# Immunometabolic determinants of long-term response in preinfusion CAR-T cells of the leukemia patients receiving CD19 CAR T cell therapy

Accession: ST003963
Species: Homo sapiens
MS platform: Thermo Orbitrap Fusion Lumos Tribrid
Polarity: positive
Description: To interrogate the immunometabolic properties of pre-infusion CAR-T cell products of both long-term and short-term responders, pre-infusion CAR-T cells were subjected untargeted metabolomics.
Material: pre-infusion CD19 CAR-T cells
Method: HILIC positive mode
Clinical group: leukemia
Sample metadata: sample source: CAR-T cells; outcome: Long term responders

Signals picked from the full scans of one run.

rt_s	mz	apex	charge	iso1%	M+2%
164	248.0969	1.7e5	-	-	-
166	100.0631	7.3e5	-	-	-
166	151.0615	1.1e5	-	-	-
166	126.0921	1.1e5	-	-	-
167	112.0631	2.1e5	-	-	-
167	205.1084	1.6e5	-	-	-
167	195.0877	1.4e5	-	-	-
167	106.0777	1.3e5	-	-	-
167	163.0614	1.2e5	-	-	-
167	135.0916	1.0e5	-	-	-
168	200.0931	1.1e6	-	-	-
168	134.0712	8.5e5	-	-	-
168	123.0553	7.8e5	-	-	-
168	135.0790	7.8e5	-	-	-
168	124.0505	6.0e5	-	-	-
168	216.1243	5.5e5	-	-	-
168	125.0820	5.1e5	-	-	-
168	160.0744	4.2e5	-	-	-
168	214.1086	4.2e5	-	-	-
168	149.0949	4.1e5	-	-	-
168	177.0772	4.0e5	-	-	-
168	147.0665	3.9e5	-	-	-
168	159.0665	3.9e5	-	-	-
168	204.0878	2.8e5	-	-	-
168	98.0740	2.3e5	-	-	-
168	137.0902	2.2e5	-	-	-
168	178.2855	2.0e5	-	-	-
168	203.1119	1.7e5	-	-	-
168	212.0928	1.6e5	-	-	-
168	83.0239	1.6e5	-	-	-
168	207.1239	1.5e5	-	-	-
168	162.0662	1.3e5	-	-	-
168	192.0881	1.2e5	-	-	-
168	259.1302	1.1e5	-	-	-
168	139.0614	1.1e5	-	-	-
168	204.1381	1.1e5	-	-	-
169	154.0610	1.3e5	-	-	-
169	247.0939	1.2e6	-	-	-
169	230.1751	1.6e5	-	-	-
169	275.0946	1.4e5	-	-	-
169	258.2064	1.4e5	-	-	-
169	242.1149	1.3e5	-	-	-
169	181.1223	1.3e5	-	-	-
169	227.2118	1.2e5	-	-	-
169	90.0913	1.1e5	-	-	-
169	127.1231	1.1e5	-	-	-
170	124.0815	4.0e5	-	-	-
170	187.0978	3.0e5	-	-	-
170	162.0856	1.8e5	-	-	-
170	94.0525	1.6e5	-	-	-
170	178.0853	1.5e5	-	-	-
170	245.1146	1.4e5	-	-	-
170	180.1132	1.0e5	-	-	-
170	111.0806	1.4e5	-	-	-
170	359.2311	1.3e5	-	-	-
170	233.1510	1.1e5	-	-	-
170	284.1619	1.0e5	-	-	-
171	121.0635	7.7e5	-	-	-
172	151.1230	1.2e5	-	-	-
172	98.9841	1.1e5	-	-	-
172	794.6049	1.2e5	-	-	-
173	144.0768	3.0e5	-	-	-
173	785.5873	3.3e5	-	-	-
173	783.5716	3.1e5	-	-	-
173	577.5184	1.9e5	-	-	-
173	756.5523	1.5e5	-	-	-
173	74.0976	1.5e5	-	-	-
173	289.2569	1.3e5	-	-	-
173	721.5064	1.3e5	-	-	-
173	705.5824	1.3e5	-	-	-
173	282.1461	1.2e5	-	-	-
173	119.0685	1.1e5	-	-	-
173	205.1200	1.1e5	-	-	-
173	155.1066	1.1e5	-	-	-
174	344.2119	1.5e5	-	-	-
174	180.1245	1.1e5	-	-	-
175	174.0901	1.9e5	-	-	-
175	239.1040	1.8e5	-	-	-
175	276.1957	1.4e5	-	-	-
175	133.0632	1.4e5	-	-	-
175	182.1540	1.2e5	-	-	-
175	257.1272	1.2e5	-	-	-
175	438.3789	1.1e5	-	-	-
175	336.2017	1.1e5	-	-	-
175	113.0597	1.1e5	-	-	-
175	88.0756	1.1e6	-	-	-
175	127.0865	7.3e5	-	-	-
175	103.0501	2.8e5	-	-	-
175	124.0394	1.3e5	-	-	-
175	250.9879	1.3e5	-	-	-
175	354.3368	1.2e5	-	-	-
175	675.5437	1.2e5	-	-	-
175	734.5630	1.2e5	-	-	-
175	308.1858	1.2e5	-	-	-
175	242.1396	1.2e5	-	-	-
175	227.2118	1.2e5	-	-	-
175	730.5377	1.1e5	-	-	-
175	274.1652	1.1e5	-	-	-
175	318.1911	1.0e5	-	-	-
175	266.1056	1.0e5	-	-	-
